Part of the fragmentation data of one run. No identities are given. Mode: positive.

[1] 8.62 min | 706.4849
# minor
66.065,149.875,237.208,278.238,309.231,313.268,345.273,353.217,485.292,495.298,537.354,549.362,566.515,590.777,639.507,703.430
# dominant
547.459,548.461

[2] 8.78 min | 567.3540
# minor
70.958,158.957,177.990,220.933,280.183,285.213,301.197,313.173,327.098,390.839
# intermediate
226.944,278.175,279.186,328.156,329.158,567.350
# dominant
277.170,327.152

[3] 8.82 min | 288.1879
# minor
102.003,147.936,162.052,174.053,184.073,187.057,189.073,199.063,201.073,214.076,270.173,272.276
# intermediate
176.060,186.050,188.065,286.173
# dominant
175.059,288.188

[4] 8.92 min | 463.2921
# minor
150.997,157.046,158.955,225.067,252.241,292.168,305.025,318.983,321.899,330.235,335.082,353.183,408.225,444.285,459.208
# intermediate
352.175
# dominant
351.169,463.292

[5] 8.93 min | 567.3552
# minor
227.950,280.188,302.232,313.173,327.113,328.157,329.165,390.839,532.340,532.860,533.346,565.335,567.357
# intermediate
226.945,278.172,279.187
# dominant
277.170,327.150

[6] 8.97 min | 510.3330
# minor
121.116,166.085,200.128,213.117,226.942,255.156,374.303,450.791,471.743,507.461,508.298
# intermediate
135.862,233.920,396.860,449.452,475.288,508.359
# dominant
510.333

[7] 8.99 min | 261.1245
# minor
48.000,102.883,104.046,118.060,123.085,134.056,146.053,155.042,162.051,186.044,200.103,258.148,261.125
# intermediate
147.062,176.061,188.064,189.070
# dominant
175.058

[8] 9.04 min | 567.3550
# minor
174.139,189.047,192.081,230.748,519.286,521.165
# intermediate
179.063,181.044,197.076,226.948,253.062,278.174,504.321,565.351,567.357
# dominant
277.170,327.151,564.348

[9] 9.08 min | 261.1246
# minor
88.884,133.046,156.017,187.051,189.067,200.925,201.074,234.931,246.109,258.922
# intermediate
124.986,146.054,163.059,176.061,188.067,261.123
# dominant
147.063,175.057

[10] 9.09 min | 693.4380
# minor
226.943,288.916,316.172,342.882,353.052,399.221,426.190,477.319,482.138,486.884,538.586,548.076,549.473,582.750,590.356,607.461
# intermediate
505.333
# dominant
693.438

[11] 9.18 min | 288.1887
# minor
60.042,78.075,95.954,101.103,119.143,146.059,189.071,200.111,202.084,209.006,228.142,270.019
# intermediate
176.062,188.066,286.174
# dominant
175.059,186.051,288.189

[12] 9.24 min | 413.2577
# intermediate
115.071,123.118,125.084,139.108,168.979,172.003,190.012,191.019,208.024,266.062,305.144,319.164,336.164
# dominant
171.000,189.009,301.133,302.134,413.255

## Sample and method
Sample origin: Pseudomonas aeruginosa
Acquired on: maXis
Strain: clinical isolate
Extract: crude extract
Method: maXis
Study: Pseudomonas aeruginosa clinic isolates crude extraction Dataset
Accession: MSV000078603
